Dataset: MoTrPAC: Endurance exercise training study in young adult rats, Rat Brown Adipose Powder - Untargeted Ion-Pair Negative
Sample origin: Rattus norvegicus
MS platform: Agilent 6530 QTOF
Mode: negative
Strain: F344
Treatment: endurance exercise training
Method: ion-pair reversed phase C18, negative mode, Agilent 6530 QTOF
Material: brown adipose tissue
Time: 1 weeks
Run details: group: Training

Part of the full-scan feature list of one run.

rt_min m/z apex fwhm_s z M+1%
6.92 995.987 3.4e3 5 - -
6.92 738.925 3.2e3 5 1 64
6.92 734.941 3.1e3 5 - -
6.92 802.038 3.1e3 4 - -
6.92 1084.603 2.9e3 4 2 129
6.92 179.017 2.8e3 5 - -
6.92 805.013 2.6e3 5 - -
6.92 736.931 2.5e3 4 - -
6.94 495.004 1.3e4 4 - -
6.94 485.970 9.4e3 7 - -
6.94 338.012 9.4e3 5 - -
6.94 498.023 8.4e3 4 - -
6.94 1001.994 8.0e3 5 1 53
6.94 1062.013 7.9e3 5 1 42
6.94 1059.010 7.2e3 5 1 48
6.94 754.980 6.8e3 5 1 39
6.94 190.989 6.7e3 5 - -
6.94 748.964 6.6e3 5 - -
6.94 986.032 6.5e3 6 1 49
6.94 690.952 6.0e3 5 1 32
6.94 926.964 5.4e3 5 1 38
6.94 659.018 4.9e3 5 - -
6.94 1083.994 4.0e3 5 1 35
6.94 167.989 3.5e3 3 - -
6.94 431.890 3.0e3 5 - -
6.94 674.982 2.9e3 5 - -
6.94 1174.989 2.9e3 5 - -
6.94 850.982 2.7e3 5 - -
6.94 1019.965 2.7e3 5 - -
6.94 1095.949 2.5e3 5 - -
6.95 461.961 7.4e3 4 - -
6.99 78.960 1.3e4 13 - -
6.99 270.933 8.0e3 4 - -
6.99 432.043 4.3e3 4 - -
6.99 354.060 3.5e3 9 - -
6.99 178.884 2.8e3 7 - -
6.99 392.105 2.4e3 5 - -
7.00 423.027 1.0e4 13 1 21
7.00 310.102 9.5e3 4 - -
7.00 290.959 8.3e3 10 - -
7.00 110.985 8.2e3 7 - -
7.00 259.022 7.6e3 12 - -
7.00 368.153 3.8e3 11 - -
7.00 255.984 3.8e3 10 - -
7.00 210.912 3.8e3 5 - -
7.00 482.116 3.7e3 5 - -
7.00 192.988 2.9e3 8 - -
7.00 408.078 2.9e3 4 - -
7.00 328.997 2.7e3 8 - -
7.00 386.091 2.7e3 4 - -
7.00 399.976 2.7e3 4 - -
7.00 198.918 2.6e3 11 - -
7.00 168.992 2.5e3 9 - -
7.02 304.981 5.8e3 6 - -
7.02 446.097 4.4e3 5 - -
7.02 296.973 4.3e3 9 - -
7.02 286.947 2.5e3 11 - -
7.04 96.970 1.1e4 14 - -
7.04 372.960 5.5e3 6 - -
7.04 253.009 4.9e3 12 - -
7.04 356.994 4.4e3 12 - -
7.04 390.932 4.1e3 9 - -
7.04 350.106 3.5e3 5 - -
7.04 402.955 2.7e3 6 - -
7.04 308.929 2.6e3 11 - -
7.05 350.978 8.1e3 12 - -
7.05 99.926 4.2e3 12 - -
7.05 472.933 2.9e3 8 - -
7.05 318.973 2.8e3 14 - -
7.05 363.098 2.7e3 5 - -
7.05 401.023 2.7e3 6 - -
7.07 229.012 6.4e3 10 - -
7.07 100.934 3.9e3 12 - -
7.09 1062.018 1.1e4 3 - -
7.09 966.001 7.4e3 4 - -
7.09 282.958 5.2e3 8 - -
7.09 1017.969 5.2e3 6 - -
7.09 274.991 4.2e3 12 - -
7.09 143.991 3.9e3 10 - -
7.09 416.981 3.7e3 10 - -
7.09 115.921 3.3e3 12 - -
7.09 117.929 3.1e3 11 - -
7.09 242.964 3.0e3 8 - -
7.09 134.895 2.6e3 10 - -
7.10 132.924 6.8e3 12 - -
7.10 358.947 5.7e3 8 - -
7.10 432.979 4.7e3 12 - -
7.10 335.011 4.0e3 11 - -
7.10 268.975 3.8e3 9 - -
7.10 219.978 3.6e3 11 - -
7.10 311.014 3.4e3 8 - -
7.10 556.972 3.4e3 11 - -
7.10 587.000 3.2e3 7 - -
7.10 438.987 2.6e3 12 - -
7.10 469.026 2.4e3 7 - -
7.12 422.998 1.2e4 10 - -
7.12 398.982 7.9e3 10 - -
7.12 505.001 7.0e3 8 1 21
7.12 374.992 7.0e3 12 - -
7.12 276.941 6.9e3 12 - -
